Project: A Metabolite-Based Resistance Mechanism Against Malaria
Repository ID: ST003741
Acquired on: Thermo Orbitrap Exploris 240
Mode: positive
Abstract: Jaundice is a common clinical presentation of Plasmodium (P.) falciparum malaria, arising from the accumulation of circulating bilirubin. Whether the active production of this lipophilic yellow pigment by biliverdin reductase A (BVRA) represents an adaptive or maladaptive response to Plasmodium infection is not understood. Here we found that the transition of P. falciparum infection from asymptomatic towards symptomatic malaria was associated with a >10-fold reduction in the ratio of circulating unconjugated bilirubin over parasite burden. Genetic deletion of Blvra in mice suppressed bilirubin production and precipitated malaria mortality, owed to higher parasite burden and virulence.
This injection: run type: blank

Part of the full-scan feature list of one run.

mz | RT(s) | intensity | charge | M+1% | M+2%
77.0424 | 1147 | 9.7e3 | - | - | -
412.2897 | 1148 | 1.0e4 | - | - | -
268.2265 | 1148 | 9.5e3 | - | - | -
99.0550 | 1149 | 1.3e4 | - | - | -
312.2528 | 1149 | 1.2e4 | - | - | -
262.0731 | 1150 | 1.1e4 | - | - | -
353.2357 | 1150 | 1.1e4 | - | - | -
324.2010 | 1150 | 1.1e4 | - | - | -
265.1640 | 1150 | 9.5e3 | - | - | -
385.2981 | 1151 | 1.3e4 | - | - | -
225.1593 | 1151 | 1.2e4 | - | - | -
418.2792 | 1151 | 1.1e4 | - | - | -
236.1640 | 1151 | 1.0e4 | - | - | -
333.2992 | 1151 | 1.0e4 | - | - | -
298.2217 | 1151 | 9.5e3 | - | - | -
421.3345 | 1152 | 1.3e4 | - | - | -
104.1067 | 1152 | 1.2e4 | - | - | -
163.1325 | 1152 | 1.0e4 | - | - | -
162.9066 | 1153 | 1.5e4 | - | - | -
414.3205 | 1153 | 1.3e4 | - | - | -
84.0635 | 1153 | 1.1e4 | - | - | -
275.1097 | 1153 | 1.0e4 | - | - | -
252.1800 | 1153 | 1.0e4 | - | - | -
260.1258 | 1153 | 1.0e4 | - | - | -
229.1906 | 1153 | 9.6e3 | - | - | -
183.0778 | 1154 | 1.4e4 | - | - | -
372.3464 | 1154 | 1.3e4 | - | - | -
396.3310 | 1154 | 1.2e4 | - | - | -
524.8613 | 1154 | 1.2e4 | - | - | -
274.2007 | 1154 | 1.2e4 | - | - | -
230.2474 | 1154 | 1.1e4 | - | - | -
370.2943 | 1154 | 1.1e4 | - | - | -
477.3089 | 1154 | 1.0e4 | - | - | -
332.3182 | 1155 | 2.0e4 | - | - | -
546.3731 | 1155 | 1.9e4 | - | - | -
338.2167 | 1155 | 1.3e4 | - | - | -
320.2424 | 1155 | 9.8e3 | - | - | -
314.1956 | 1156 | 1.3e4 | - | - | -
142.9908 | 1157 | 1.2e4 | - | - | -
286.2006 | 1157 | 1.1e4 | - | - | -
168.1572 | 1157 | 1.3e4 | - | - | -
332.3187 | 1158 | 2.0e4 | - | - | -
111.0199 | 1158 | 1.9e4 | - | - | -
284.9103 | 1158 | 1.3e4 | - | - | -
482.3678 | 1158 | 1.1e4 | - | - | -
263.0810 | 1159 | 1.5e4 | - | - | -
291.2522 | 1159 | 1.1e4 | - | - | -
298.2217 | 1159 | 9.7e3 | - | - | -
102.0547 | 1159 | 9.7e3 | - | - | -
284.1699 | 1160 | 1.5e4 | - | - | -
327.0073 | 1160 | 1.4e4 | - | - | -
252.1799 | 1161 | 1.1e4 | - | - | -
386.2528 | 1161 | 1.1e4 | - | - | -
103.0863 | 1162 | 1.1e4 | - | - | -
181.9878 | 1162 | 9.6e3 | - | - | -
196.1327 | 1163 | 1.3e4 | - | - | -
228.0071 | 1163 | 1.2e4 | - | - | -
270.1542 | 1163 | 1.2e4 | - | - | -
398.2739 | 1163 | 1.1e4 | - | - | -
350.2528 | 1163 | 1.1e4 | - | - | -
253.1277 | 1163 | 1.1e4 | - | - | -
280.0961 | 1163 | 1.0e4 | - | - | -
464.2844 | 1163 | 1.0e4 | - | - | -
223.2163 | 1163 | 1.0e4 | - | - | -
137.0455 | 1163 | 1.0e4 | - | - | -
344.2785 | 1163 | 1.0e4 | - | - | -
328.1958 | 1164 | 1.3e4 | - | - | -
402.2325 | 1164 | 1.2e4 | - | - | -
281.1953 | 1164 | 1.2e4 | - | - | -
192.9758 | 1164 | 1.0e4 | - | - | -
524.8614 | 1165 | 1.0e4 | - | - | -
434.2740 | 1166 | 1.2e4 | - | - | -
215.9829 | 1167 | 1.2e4 | - | - | -
269.2582 | 1167 | 1.2e4 | - | - | -
422.2740 | 1167 | 1.2e4 | - | - | -
186.1120 | 1167 | 9.9e3 | - | - | -
287.1460 | 1168 | 1.5e4 | - | - | -
402.2479 | 1168 | 1.3e4 | - | - | -
328.2475 | 1168 | 1.2e4 | - | - | -
90.9764 | 1168 | 1.1e4 | - | - | -
217.1041 | 1168 | 1.4e4 | - | - | -
322.2218 | 1168 | 1.2e4 | - | - | -
173.1280 | 1168 | 1.0e4 | - | - | -
833.2390 | 1168 | 9.9e3 | - | - | -
332.3178 | 1169 | 2.4e4 | - | - | -
394.3438 | 1169 | 1.1e4 | - | - | -
248.1428 | 1169 | 1.1e4 | - | - | -
256.2266 | 1170 | 1.4e4 | - | - | -
702.5343 | 1170 | 1.3e4 | - | - | -
171.1205 | 1170 | 1.1e4 | - | - | -
142.1223 | 1170 | 1.0e4 | - | - | -
496.3834 | 1170 | 1.0e4 | - | - | -
484.3832 | 1170 | 1.0e4 | - | - | -
187.2245 | 1171 | 1.3e4 | - | - | -
601.4700 | 1171 | 1.1e4 | - | - | -
308.2062 | 1172 | 1.2e4 | - | - | -
231.0834 | 1172 | 1.1e4 | - | - | -
423.2743 | 1172 | 1.1e4 | - | - | -
268.2266 | 1172 | 1.0e4 | - | - | -
464.2842 | 1173 | 1.4e4 | - | - | -
95.0601 | 1173 | 1.2e4 | - | - | -
399.3937 | 1173 | 1.2e4 | - | - | -
231.1698 | 1173 | 1.0e4 | - | - | -
686.1995 | 1174 | 1.3e4 | - | - | -
422.2741 | 1174 | 1.2e4 | - | - | -
327.2007 | 1174 | 1.2e4 | - | - | -
353.2358 | 1175 | 1.5e4 | - | - | -
268.2113 | 1175 | 1.3e4 | - | - | -
228.1589 | 1175 | 1.2e4 | - | - | -
402.2325 | 1175 | 1.2e4 | - | - | -
113.0707 | 1175 | 1.0e4 | - | - | -
84.0635 | 1175 | 1.0e4 | - | - | -
312.2011 | 1175 | 1.0e4 | - | - | -
546.3990 | 1175 | 9.8e3 | - | - | -
360.2009 | 1176 | 1.4e4 | - | - | -
402.2479 | 1176 | 1.3e4 | - | - | -
418.2427 | 1176 | 1.3e4 | - | - | -
412.2897 | 1176 | 1.2e4 | - | - | -
181.1695 | 1176 | 1.1e4 | - | - | -
328.1957 | 1176 | 1.0e4 | - | - | -
338.2165 | 1176 | 9.9e3 | - | - | -
418.2791 | 1177 | 1.2e4 | - | - | -
169.1331 | 1178 | 1.3e4 | - | - | -
269.2583 | 1178 | 1.1e4 | - | - | -
101.1071 | 1178 | 1.1e4 | - | - | -
585.4753 | 1178 | 1.1e4 | - | - | -
394.3435 | 1178 | 1.0e4 | - | - | -
521.3350 | 1178 | 9.8e3 | - | - | -
183.0777 | 1179 | 1.2e4 | - | - | -
652.4095 | 1179 | 9.8e3 | - | - | -
230.2474 | 1179 | 1.3e4 | - | - | -
398.2740 | 1179 | 1.1e4 | - | - | -
114.1104 | 1179 | 1.1e4 | - | - | -
672.5243 | 1179 | 1.1e4 | - | - | -
211.1437 | 1179 | 1.1e4 | - | - | -
350.2529 | 1180 | 1.4e4 | - | - | -
402.3206 | 1180 | 1.1e4 | - | - | -
142.9909 | 1180 | 1.1e4 | - | - | -
370.2945 | 1181 | 1.2e4 | - | - | -
372.2374 | 1181 | 1.2e4 | - | - | -
145.1696 | 1181 | 1.2e4 | - | - | -
262.0731 | 1181 | 1.0e4 | - | - | -
143.1540 | 1182 | 1.2e4 | - | - | -
430.2790 | 1182 | 1.2e4 | - | - | -
333.2992 | 1182 | 1.0e4 | - | - | -
386.2531 | 1182 | 1.0e4 | - | - | -
179.0634 | 1183 | 1.1e4 | - | - | -
181.9879 | 1184 | 1.1e4 | - | - | -
340.2321 | 1185 | 1.4e4 | - | - | -
213.1593 | 1185 | 1.2e4 | - | - | -
324.2010 | 1185 | 1.0e4 | - | - | -
225.1593 | 1185 | 1.0e4 | - | - | -
332.3181 | 1186 | 2.4e4 | - | - | -
484.3469 | 1186 | 1.2e4 | - | - | -
228.0071 | 1187 | 1.3e4 | - | - | -
186.1120 | 1187 | 1.0e4 | - | - | -
422.3469 | 1187 | 1.0e4 | - | - | -
151.0349 | 1187 | 9.8e3 | - | - | -
394.3155 | 1188 | 1.3e4 | - | - | -
344.2790 | 1188 | 1.1e4 | - | - | -
210.1122 | 1189 | 1.2e4 | - | - | -
90.9764 | 1189 | 1.1e4 | - | - | -
103.0863 | 1189 | 9.8e3 | - | - | -
262.0732 | 1190 | 1.1e4 | - | - | -
353.2360 | 1194 | 1.5e4 | - | - | -
236.1640 | 1194 | 1.1e4 | - | - | -
274.1461 | 1194 | 9.8e3 | - | - | -
418.2792 | 1195 | 1.3e4 | - | - | -
